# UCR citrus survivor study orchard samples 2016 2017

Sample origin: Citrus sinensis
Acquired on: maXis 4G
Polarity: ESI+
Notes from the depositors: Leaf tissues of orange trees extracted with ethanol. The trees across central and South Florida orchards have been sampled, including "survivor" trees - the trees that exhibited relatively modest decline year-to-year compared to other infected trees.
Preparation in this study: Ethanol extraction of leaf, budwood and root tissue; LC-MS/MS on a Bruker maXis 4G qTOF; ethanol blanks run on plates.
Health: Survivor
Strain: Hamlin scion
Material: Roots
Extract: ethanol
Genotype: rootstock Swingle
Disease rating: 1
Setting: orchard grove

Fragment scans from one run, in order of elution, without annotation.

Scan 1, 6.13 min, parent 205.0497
205.0488 [100]
177.0528 [12]
149.0556 [6]
120.0796 [6]
121.0646 [3]
145.0326 [3]
167.9840 [2]
197.9973 [2]
133.0976 [2]
167.0394 [2]
179.0196 [2]
107.0852 [2]
191.0397 [2]
102.9701 [2]
203.0679 [2]
122.0303 [1]
145.0060 [1]
121.0833 [1]
163.0305 [1]
164.0377 [1]
173.0194 [1]
162.0313 [1]

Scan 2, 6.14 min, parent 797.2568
281.0786 [100]
539.1686 [41]
299.0886 [26]
536.1601 [24]
282.0819 [14]
536.6617 [14]
540.1711 [12]
416.1194 [9]
537.1626 [5]
300.0930 [4]
296.0822 [4]
425.1258 [4]
287.0743 [3]
407.1174 [2]

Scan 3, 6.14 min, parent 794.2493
281.0782 [100]
299.0898 [25]
539.1668 [24]
282.0818 [13]
536.1613 [9]
416.1196 [6]
540.1684 [6]
536.6619 [5]
296.0818 [3]
300.0943 [3]
425.1252 [2]
537.1616 [2]
417.1278 [2]

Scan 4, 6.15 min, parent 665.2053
536.6630 [100]
416.1236 [95]
536.1534 [83]
296.0824 [50]
337.1052 [49]
287.0739 [38]
333.0618 [28]
259.0980 [27]
407.1238 [27]
537.1636 [25]
80.9460 [25]
418.1176 [25]
349.0981 [24]
425.1221 [24]
315.0634 [17]
373.0438 [16]
243.0661 [16]
337.0648 [16]
410.1148 [16]
305.0847 [15]
544.0720 [15]
405.9015 [15]

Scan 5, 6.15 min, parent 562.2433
259.0965 [100]
303.1928 [47]
304.1518 [29]
243.1786 [16]
260.1018 [12]
306.1460 [7]
81.0312 [7]
281.0798 [6]
304.1998 [5]
261.1920 [4]
202.0245 [3]
303.1511 [3]
203.1805 [3]
163.1522 [3]
305.1569 [3]
287.0816 [3]
261.1004 [2]
246.0892 [2]
301.0587 [2]
205.0472 [2]
452.7358 [2]
141.0528 [2]

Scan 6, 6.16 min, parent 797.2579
281.0790 [100]
539.1695 [31]
299.0898 [16]
540.1722 [14]
282.0830 [13]

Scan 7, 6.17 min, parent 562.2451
259.0969 [100]
303.1936 [27]
304.1530 [21]
260.1032 [16]
304.1940 [15]
243.1713 [13]
261.1886 [8]
243.1396 [6]
337.0953 [6]
217.0481 [5]
404.0617 [5]
441.2355 [5]
491.0943 [4]
275.1490 [4]
306.1450 [4]
205.0430 [4]
225.0813 [4]
259.0620 [4]
305.1597 [4]
411.6500 [4]
216.9565 [4]
305.1295 [4]

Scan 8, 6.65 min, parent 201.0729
178.0566 [100]
187.0621 [62]
190.0651 [37]
185.1276 [20]
186.0786 [18]
128.0705 [17]
168.1438 [10]
114.9714 [10]
168.8058 [10]
169.0305 [9]
171.0464 [9]
119.0762 [9]
128.9523 [8]

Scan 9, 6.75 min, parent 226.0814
214.0553 [100]
175.0396 [96]
212.0682 [70]
213.0559 [61]
203.0667 [59]
171.0451 [40]
187.0406 [33]
201.0513 [28]
97.9621 [23]
111.9896 [23]
187.0644 [23]
121.0241 [20]
211.0545 [20]
221.0699 [20]
196.0422 [19]
215.0769 [19]
176.0494 [18]
218.0946 [17]
116.9656 [17]
131.0483 [17]
183.0184 [17]
186.0630 [17]

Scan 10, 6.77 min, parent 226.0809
203.0624 [100]
214.0597 [83]
175.0401 [64]
213.0556 [56]
159.0451 [46]
185.0618 [44]
118.9657 [28]
212.0524 [27]
173.0948 [24]
195.0297 [19]
212.7614 [19]
212.0795 [18]
179.0864 [16]
187.0751 [16]
131.0461 [15]
168.1253 [14]
98.9865 [13]
173.0610 [13]
203.1122 [13]
200.0556 [13]
139.9865 [12]
189.0554 [12]

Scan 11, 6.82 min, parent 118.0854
118.0846 [100]
91.0523 [12]

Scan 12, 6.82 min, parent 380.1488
380.1483 [100]
337.1977 [11]
322.1130 [11]
337.1450 [10]
323.1178 [10]
332.0881 [8]
362.1382 [8]
363.1344 [8]
338.1765 [8]
365.2325 [7]
354.9160 [7]
378.2096 [6]
326.0637 [6]
347.1214 [6]
362.0990 [6]
183.0737 [5]
271.1622 [5]
324.0704 [5]
351.2681 [5]
361.9794 [5]
378.1320 [5]
109.1032 [4]

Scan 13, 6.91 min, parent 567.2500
509.2062 [100]
567.2485 [94]
510.2058 [35]
479.1654 [22]
494.1792 [22]
270.0755 [19]
288.0868 [16]
368.1072 [15]
314.0995 [14]
461.1497 [13]
286.0695 [13]
266.1552 [13]
493.1743 [12]
495.1851 [12]
181.0849 [10]
480.1595 [9]
269.0678 [9]
491.1897 [8]
180.0836 [8]
337.1082 [8]
509.0945 [7]
466.1844 [6]

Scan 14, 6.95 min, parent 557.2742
557.2743 [100]
455.2054 [36]
395.1832 [31]
161.0618 [22]
272.0592 [19]
353.1712 [18]
333.1523 [13]
393.2000 [12]
411.2112 [11]
555.2089 [11]
195.1170 [11]
437.1991 [11]
319.1695 [11]
555.2436 [10]
245.1094 [10]
171.0815 [10]
205.0500 [10]
375.1905 [9]
227.0668 [9]
377.1805 [9]
257.0763 [8]
413.1936 [8]

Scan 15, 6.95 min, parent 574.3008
557.2742 [100]
572.2249 [42]
286.0716 [38]
455.2114 [33]
225.1127 [30]
395.1851 [29]
574.2954 [28]
558.2801 [27]
571.2728 [26]
258.0746 [23]
326.1784 [23]
349.1421 [20]
554.2293 [20]
427.2155 [19]
310.1126 [18]
513.2281 [17]
272.0923 [17]
354.1739 [16]
349.1812 [16]
184.0810 [15]
379.1601 [15]
251.1561 [14]

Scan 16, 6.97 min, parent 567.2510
567.2482 [100]
495.1919 [81]
496.1963 [24]
181.0896 [24]
480.1611 [19]
337.1033 [16]
465.1515 [15]
302.1073 [14]
497.2102 [12]
466.1473 [11]
198.1269 [10]
511.2167 [9]
479.1654 [8]
312.1266 [8]
448.1340 [8]
268.1606 [8]
208.1132 [7]
356.1536 [7]
384.1468 [7]
449.1766 [7]
256.0569 [7]
447.1340 [7]

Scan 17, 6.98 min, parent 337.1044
337.1027 [100]
173.0995 [6]
335.1359 [6]
90.9747 [6]
249.1168 [5]
133.0213 [5]
318.1949 [5]
132.0500 [4]
159.1217 [4]
335.2165 [4]
243.0796 [4]
269.0814 [3]
283.1190 [3]
117.9087 [3]
294.1603 [3]
285.0591 [3]
335.2441 [2]

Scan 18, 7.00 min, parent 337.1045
337.1056 [100]
335.1270 [25]
201.1649 [5]
246.0615 [4]
305.0423 [4]
321.0490 [4]
189.0553 [4]
89.0591 [4]
279.1871 [4]
318.8204 [4]
253.2181 [4]
320.0295 [4]
330.1026 [3]
185.0961 [3]
293.0774 [3]
313.0087 [3]
283.2018 [3]
303.0211 [3]
83.0220 [3]
193.0795 [3]
321.2773 [3]
252.1153 [2]

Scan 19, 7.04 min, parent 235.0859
175.0337 [100]
212.0746 [64]
203.0667 [43]
235.0845 [41]
184.0461 [27]
166.0290 [24]
226.0860 [18]
175.1996 [16]
190.1748 [15]
215.0786 [13]
164.0220 [12]
173.0972 [12]
194.2469 [11]
225.1048 [11]
183.0863 [10]
193.0308 [10]
169.9769 [9]
161.1377 [9]
165.0731 [8]
166.0534 [8]
152.0292 [8]
155.0836 [8]

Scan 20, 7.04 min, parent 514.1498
514.1476 [100]
273.0637 [35]
272.0562 [32]
257.0817 [16]
244.0624 [10]
284.1644 [9]
338.1024 [6]
258.0838 [6]
212.1042 [5]
226.0655 [5]
184.1213 [5]
243.1033 [5]
496.1758 [4]
266.1581 [4]
310.1037 [4]
306.9093 [4]
189.0540 [4]
495.2222 [4]
359.1262 [3]
512.2331 [3]
152.0604 [3]
385.0823 [3]

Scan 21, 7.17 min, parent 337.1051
337.1029 [100]
310.1083 [18]
282.0768 [13]
218.2141 [8]
335.1228 [8]
195.8237 [7]
270.0736 [7]
236.1783 [7]
259.0606 [6]
285.8940 [6]
300.1383 [6]
225.0282 [5]
241.0690 [5]
289.1837 [5]
292.0886 [5]
234.0780 [5]
268.0565 [5]
284.0922 [5]
169.0912 [5]
244.9762 [5]
209.0546 [4]
252.0696 [4]

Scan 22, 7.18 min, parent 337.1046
337.1070 [100]
310.1051 [66]
282.0764 [49]
284.0877 [39]
256.0591 [27]
270.0771 [25]
254.0830 [13]
268.0577 [12]
280.0849 [11]
294.0697 [11]
335.1719 [11]
240.0663 [10]
240.1046 [10]
324.1212 [10]
302.9586 [10]
308.1276 [9]
335.1260 [9]
294.1090 [8]
306.9469 [8]
220.1570 [8]
105.0353 [7]
325.1343 [7]

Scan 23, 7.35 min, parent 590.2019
590.2005 [100]
324.1225 [66]
310.1066 [14]
325.1259 [8]
338.0979 [5]
308.0918 [5]
233.0811 [5]
306.1138 [5]
282.1056 [4]
267.0594 [4]
313.2487 [4]
323.1127 [3]
544.1605 [3]
268.0564 [3]
295.1175 [3]
339.1059 [3]
281.0631 [3]
313.1443 [3]
149.0982 [3]
294.0858 [3]
257.0808 [3]
328.2861 [3]

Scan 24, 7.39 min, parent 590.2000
590.1968 [100]
324.1219 [44]
571.2362 [33]
331.2203 [21]
233.0797 [21]
325.1190 [18]
204.1813 [15]
275.0849 [15]
189.1606 [15]
326.1535 [15]
519.1953 [14]
533.2657 [14]
571.4028 [12]
147.1156 [12]
203.0466 [11]
287.0740 [11]
297.1866 [11]
306.1149 [11]
254.0858 [11]
487.3377 [10]
573.3499 [10]
367.1689 [10]

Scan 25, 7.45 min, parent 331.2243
331.2209 [100]
273.0768 [92]
243.1702 [89]
81.0312 [74]
111.0395 [51]
217.0479 [49]
217.0104 [48]
149.0592 [42]
329.1342 [36]
329.1729 [34]
261.1876 [27]
203.1750 [21]
135.1138 [19]
274.0701 [19]
147.0978 [18]
310.0743 [14]
227.0761 [13]
195.0426 [12]
217.0927 [12]
129.0490 [12]
189.0194 [11]
92.0190 [11]

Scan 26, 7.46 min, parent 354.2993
256.1343 [100]
226.0878 [43]
163.1467 [25]
224.1112 [21]
147.1160 [15]
176.0715 [13]
284.0543 [13]
266.1107 [12]
255.1440 [11]
283.0763 [11]
144.0818 [10]
164.1497 [10]
326.6975 [10]
331.3152 [10]
314.6831 [9]
344.1107 [8]
172.0770 [8]
288.9273 [8]
349.0608 [8]
181.0858 [8]
252.1342 [8]
305.0734 [8]

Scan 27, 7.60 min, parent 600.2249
288.0877 [100]
257.0804 [59]
600.2200 [58]
313.1461 [32]
273.0610 [28]
258.0847 [15]
289.0882 [11]
175.0354 [9]
314.1479 [8]
354.1414 [7]
598.1841 [7]
229.0842 [7]
585.7457 [6]
240.0810 [6]
259.0922 [6]
274.0661 [6]
313.1093 [6]
387.2057 [6]
269.9937 [6]
288.0257 [6]
339.2950 [6]
438.6961 [6]

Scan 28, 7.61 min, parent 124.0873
124.0871 [100]
83.0209 [6]

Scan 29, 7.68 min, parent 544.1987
544.1964 [100]
488.1372 [97]
368.1467 [40]
314.0984 [32]
484.2068 [31]
489.1445 [29]
369.1534 [29]
242.1140 [26]
456.1096 [23]
243.0996 [21]
320.0892 [20]
412.0781 [18]
353.1286 [17]
189.0580 [14]
439.1888 [14]
342.1359 [12]
442.0985 [10]
282.0815 [9]
458.1154 [9]
457.1099 [8]
441.0861 [8]
465.1220 [8]

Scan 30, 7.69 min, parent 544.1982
488.1317 [100]
368.1521 [62]
544.2012 [53]
314.1051 [38]
456.1155 [23]
439.1867 [17]
489.1412 [16]
441.0855 [15]
369.1516 [15]
243.0956 [14]
412.0711 [13]
299.0788 [13]
498.5051 [13]
458.1263 [12]
307.1343 [12]
342.1286 [11]
242.1196 [11]
270.0801 [11]
189.0573 [11]
484.2090 [10]
442.0862 [9]
273.0634 [9]

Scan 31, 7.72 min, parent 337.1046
337.1044 [100]
335.1286 [56]
98.9838 [23]
278.2533 [16]
121.0264 [15]
285.0888 [15]
155.8883 [15]
134.0587 [13]
249.0538 [12]
288.7461 [12]
322.1104 [11]
162.0912 [10]
190.1623 [10]
205.8833 [10]
214.1324 [10]
233.0423 [10]
315.1912 [10]
157.0943 [9]
285.1616 [9]
315.6801 [9]
79.0199 [8]
121.0654 [8]

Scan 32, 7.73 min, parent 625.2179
324.1231 [100]
325.1259 [21]
313.1432 [15]
622.0295 [12]
622.2039 [6]
309.1046 [4]
314.1407 [4]
257.0848 [3]
294.0756 [3]
301.1458 [3]
296.0895 [3]
284.0572 [3]
242.0852 [2]
310.1021 [2]
256.0614 [2]
623.0342 [2]

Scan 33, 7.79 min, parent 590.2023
590.2014 [100]
268.0597 [10]
544.1673 [6]
310.1088 [5]
308.0883 [4]
324.1178 [4]
514.1136 [4]
282.0764 [4]
310.0737 [4]
338.1048 [3]
322.1028 [3]
560.1625 [3]
502.1552 [2]
325.1298 [2]
561.1686 [2]
226.0460 [2]
562.1718 [2]
269.0593 [2]
311.0743 [2]
309.1040 [2]
281.0655 [2]
284.0568 [2]

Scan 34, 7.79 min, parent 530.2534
189.0547 [100]
485.1954 [76]
203.0701 [32]
283.1322 [31]
486.1991 [26]
255.1015 [18]
229.0898 [9]
131.0498 [8]
309.1485 [7]
530.2467 [7]
487.2204 [6]
190.0546 [6]
377.1068 [6]
215.0679 [5]
189.0276 [5]
256.1002 [4]
159.0465 [4]
217.0850 [4]
281.1200 [3]
231.1040 [3]
363.0739 [3]
213.0526 [3]

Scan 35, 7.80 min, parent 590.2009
590.2015 [100]
268.0644 [11]
560.1533 [9]
308.0902 [8]
282.0772 [7]
324.1219 [6]
306.0822 [4]
310.0819 [4]
514.1147 [4]
280.0594 [4]
243.0564 [3]
529.1351 [3]
562.1633 [3]
284.0638 [3]
324.0959 [3]
281.0623 [3]
325.1225 [3]
545.1631 [3]
502.1412 [3]
320.0802 [3]
340.1229 [3]
266.1553 [2]

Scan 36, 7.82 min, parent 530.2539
485.1954 [100]
189.0559 [91]
486.1973 [34]
283.1316 [30]
528.1699 [28]
203.0692 [26]
530.2470 [15]
255.1000 [15]
286.0693 [14]
190.0577 [13]
131.0491 [13]
258.0762 [11]
528.2249 [8]
309.1455 [7]
133.1009 [6]
243.0594 [6]
256.1056 [6]
269.1167 [6]
215.0633 [6]
245.0773 [6]
253.0857 [5]
159.0393 [5]

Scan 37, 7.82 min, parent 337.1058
337.1057 [100]
335.1274 [38]
98.9834 [13]
283.1502 [12]
254.1458 [9]
134.0619 [8]
237.1208 [8]
169.0460 [8]
207.0703 [8]
291.1255 [7]
230.0448 [7]
287.8991 [7]
218.1214 [7]
116.0465 [7]
183.0820 [7]
172.0947 [6]
334.0837 [6]
335.0906 [6]
157.0442 [6]
239.0632 [5]
260.1359 [5]
287.8317 [5]

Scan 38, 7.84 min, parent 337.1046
337.1052 [100]
335.1228 [54]
244.0679 [13]
268.0352 [13]
316.1775 [11]
315.0913 [11]
324.0792 [11]
207.1027 [10]
98.9825 [9]
273.1378 [9]
157.0856 [9]
85.0650 [9]
120.0866 [9]
234.0552 [8]
335.3490 [8]
191.0550 [8]
217.1546 [8]
260.0538 [8]
158.1078 [7]
195.9682 [7]
243.1725 [7]
253.1821 [7]

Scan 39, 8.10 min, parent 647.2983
349.1406 [100]
321.1450 [42]
350.1440 [22]
322.1461 [13]
346.2438 [6]
345.2408 [5]
243.1699 [3]
231.0982 [3]
81.0324 [3]
125.0568 [2]
351.1436 [2]
123.1168 [2]
349.0707 [2]
175.0394 [2]
323.1485 [2]

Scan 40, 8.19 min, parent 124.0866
124.0863 [100]
84.9573 [6]

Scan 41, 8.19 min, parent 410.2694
180.0653 [100]
161.1323 [61]
410.2666 [50]
248.1279 [31]
121.0302 [25]
232.1348 [24]
164.0681 [24]
162.0544 [20]
257.0752 [18]
297.0932 [17]
163.0613 [17]
136.1365 [16]
353.6936 [16]
107.0549 [15]
349.1494 [15]
388.1295 [15]
208.1140 [13]
374.0443 [13]
203.1669 [13]
359.2372 [13]
171.1149 [12]
240.9082 [12]

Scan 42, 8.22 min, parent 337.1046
337.1063 [100]
308.0917 [35]
323.1175 [26]
234.1535 [26]
280.0628 [14]
109.1013 [12]
294.0817 [11]
310.1438 [10]
324.1249 [9]
295.1082 [9]
197.0493 [9]
282.0952 [9]
320.1295 [9]
256.1097 [8]
269.0709 [8]
308.1474 [8]
312.1425 [8]
272.0898 [8]
287.0830 [8]
296.0872 [8]
242.9939 [7]
303.2279 [7]

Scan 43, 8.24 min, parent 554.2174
554.2181 [100]
338.1038 [20]
310.1078 [18]
536.2108 [6]
311.1102 [4]
280.0593 [4]
537.2115 [3]
183.0818 [3]
308.0526 [3]
339.0976 [3]
292.0967 [2]
310.0709 [2]
506.1564 [2]
242.0455 [2]
268.0631 [2]
259.0887 [2]
283.0488 [2]
89.0616 [2]
340.1122 [2]
533.3257 [2]
254.0496 [2]
195.0788 [2]

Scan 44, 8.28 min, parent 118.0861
118.0855 [100]
118.1211 [9]
117.9391 [7]

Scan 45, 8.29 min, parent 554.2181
554.2195 [100]
310.1060 [19]
338.1023 [17]
286.0697 [6]
536.2070 [6]
310.0701 [5]
267.0552 [4]
271.0967 [4]
322.1071 [3]
339.1043 [3]
203.0715 [3]
506.1635 [3]
313.1422 [3]
311.1089 [3]
327.1634 [3]
242.0869 [3]
288.0815 [3]
308.1280 [3]
315.1202 [3]
287.0748 [2]
324.0887 [2]
340.1038 [2]

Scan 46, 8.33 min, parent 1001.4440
349.1409 [100]
675.2935 [37]
367.1539 [33]
350.1462 [17]
676.2906 [11]
368.1528 [5]
345.2417 [4]
351.1465 [3]
390.1663 [3]
672.4047 [2]
243.1722 [2]
177.0957 [2]
671.1965 [2]
954.3661 [2]

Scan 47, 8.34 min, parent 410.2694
410.2685 [100]
180.0659 [95]
121.0295 [23]
164.0697 [19]
181.0691 [5]
342.2123 [5]
107.0486 [5]
248.1249 [4]
86.0231 [4]
311.2020 [3]
161.1307 [2]
122.9986 [2]
96.0807 [2]

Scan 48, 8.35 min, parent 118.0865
118.0865 [100]
117.9635 [13]
117.0628 [9]
118.2728 [3]

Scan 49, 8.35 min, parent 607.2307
607.2329 [100]
349.1383 [58]
365.1382 [37]
505.1592 [25]
345.2407 [23]
340.1250 [19]
605.4244 [19]
605.2604 [16]
281.0842 [14]
346.2509 [13]
338.1019 [12]
325.1014 [12]
367.1245 [11]
351.2638 [10]
281.2138 [10]
350.1487 [9]
210.1392 [9]
589.2280 [9]
243.1548 [9]
349.0898 [9]
385.1360 [9]
265.1653 [8]

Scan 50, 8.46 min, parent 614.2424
614.2404 [100]
302.1030 [85]
612.4271 [65]
257.0813 [57]
303.1111 [24]
313.1415 [23]
484.0951 [15]
215.0355 [11]
258.0775 [11]
337.1001 [8]
368.1397 [8]
283.1377 [8]
203.0359 [8]
541.1785 [8]
611.2249 [8]
287.0826 [7]
611.3580 [7]
259.0873 [6]
328.1160 [6]
369.1567 [6]
166.0233 [6]
177.0070 [6]

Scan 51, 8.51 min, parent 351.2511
351.2487 [100]
349.1416 [43]
221.0898 [6]
255.1376 [6]
133.0876 [6]
253.1684 [6]
344.1169 [5]
293.1823 [5]
226.9553 [5]
140.1442 [4]
323.0855 [4]
141.9566 [4]
349.0488 [4]
149.0090 [4]
303.1076 [4]
286.9122 [3]
203.0579 [3]
311.0999 [3]
341.0670 [3]
311.2672 [3]
310.8625 [3]

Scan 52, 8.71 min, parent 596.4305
596.4299 [100]
196.1120 [80]
266.1540 [51]
313.1432 [29]
284.1657 [27]
537.3890 [24]
181.0875 [21]
314.1477 [15]
197.1173 [15]
209.1190 [13]
267.1584 [11]
210.1287 [10]
257.0770 [8]
183.1034 [8]
285.1689 [8]
194.0939 [7]
271.0984 [7]
243.1021 [7]
226.1021 [7]
238.1597 [7]
83.0494 [6]
338.1042 [6]

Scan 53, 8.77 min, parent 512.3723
512.3743 [100]
454.3352 [10]
435.3272 [9]
453.3293 [6]
167.1122 [5]
83.0497 [4]
191.1401 [4]
245.1899 [4]
327.2019 [3]
335.1291 [3]
81.0684 [3]
507.5190 [3]
510.2661 [3]
338.2466 [3]
135.0622 [3]
205.1038 [3]
131.0825 [3]
229.1394 [3]
337.2501 [3]
489.2743 [3]
105.0711 [2]
313.2523 [2]

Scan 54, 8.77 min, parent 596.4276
596.4302 [100]
537.3880 [21]
538.4078 [17]
337.1104 [7]
417.3116 [7]
337.2514 [6]
217.1674 [6]
213.1675 [6]
173.1328 [5]
223.2617 [5]
594.2972 [5]
418.3210 [5]
267.1553 [5]
196.1128 [5]
266.1561 [4]
267.1731 [4]
493.3238 [4]
539.2441 [4]
483.7260 [4]
177.1133 [4]
197.1383 [4]
255.1979 [4]

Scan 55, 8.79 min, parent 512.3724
512.3726 [100]
435.3299 [11]
453.3430 [7]
335.1235 [6]
494.3701 [6]
509.4116 [5]
225.1612 [5]
510.3556 [5]
145.1030 [5]
310.8495 [5]
161.1992 [5]
311.1868 [5]
268.1687 [4]
454.3486 [4]
459.8045 [4]
336.1254 [4]
281.0544 [4]
287.8418 [4]
337.2565 [4]
133.1117 [4]
200.1370 [4]
251.0761 [4]

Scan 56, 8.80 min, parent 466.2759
250.1616 [100]
466.2749 [59]
235.1361 [23]
234.1320 [19]
339.2880 [17]
220.1119 [13]
251.1613 [13]
410.2566 [8]
449.2642 [7]
316.2069 [7]
410.2077 [7]
143.0821 [7]
194.0978 [6]
419.1786 [6]
411.2703 [6]
109.1024 [6]
274.1607 [6]
196.1087 [5]
229.0818 [5]
317.2125 [5]
121.0270 [5]
258.1467 [5]

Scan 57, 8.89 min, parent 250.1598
250.1559 [100]
234.1267 [62]
235.1409 [55]
220.1111 [34]
237.0952 [24]
221.1108 [18]
81.0567 [14]
195.0536 [14]
225.0811 [14]
206.1084 [14]
192.0904 [13]
196.1107 [13]
228.0894 [13]
186.0636 [12]
222.0224 [12]
178.0700 [11]
181.0856 [11]
205.0809 [10]
207.0073 [10]
239.1071 [10]
240.2715 [9]
183.1127 [9]

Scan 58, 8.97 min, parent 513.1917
513.1885 [100]
259.0394 [23]
227.0692 [22]
245.0805 [22]
411.1269 [21]
412.1310 [11]
330.1337 [11]
511.2119 [10]
411.0918 [10]
220.1063 [8]
261.0333 [8]
493.1393 [7]
221.1185 [7]
287.1250 [6]
511.1323 [6]
147.0427 [6]
510.2349 [6]
261.1458 [6]
300.0970 [6]
131.0829 [6]
176.0429 [6]
252.1707 [6]

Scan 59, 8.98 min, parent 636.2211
335.1255 [100]
324.0840 [47]
636.2217 [34]
336.1251 [22]
325.0888 [18]
324.0457 [7]
196.1115 [7]
633.2373 [7]
101.0720 [6]
621.3223 [6]
119.0876 [5]
266.1500 [5]
634.1805 [5]
486.0747 [4]
238.1517 [4]
209.0794 [4]
338.1327 [4]
342.0953 [4]
357.1663 [4]
564.5652 [4]
404.1891 [4]
195.0557 [4]

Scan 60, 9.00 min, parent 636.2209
335.1240 [100]
324.0824 [72]
636.2253 [35]
336.1243 [23]
324.0420 [11]
334.0868 [7]
449.0981 [6]
243.0498 [6]
325.0833 [5]
626.7440 [5]
327.6925 [5]
137.0219 [5]
298.1434 [5]
337.1300 [5]
634.2363 [5]
187.0333 [4]
521.1892 [4]
181.0921 [4]
195.1120 [4]
357.1085 [4]
621.2919 [4]
125.0387 [4]
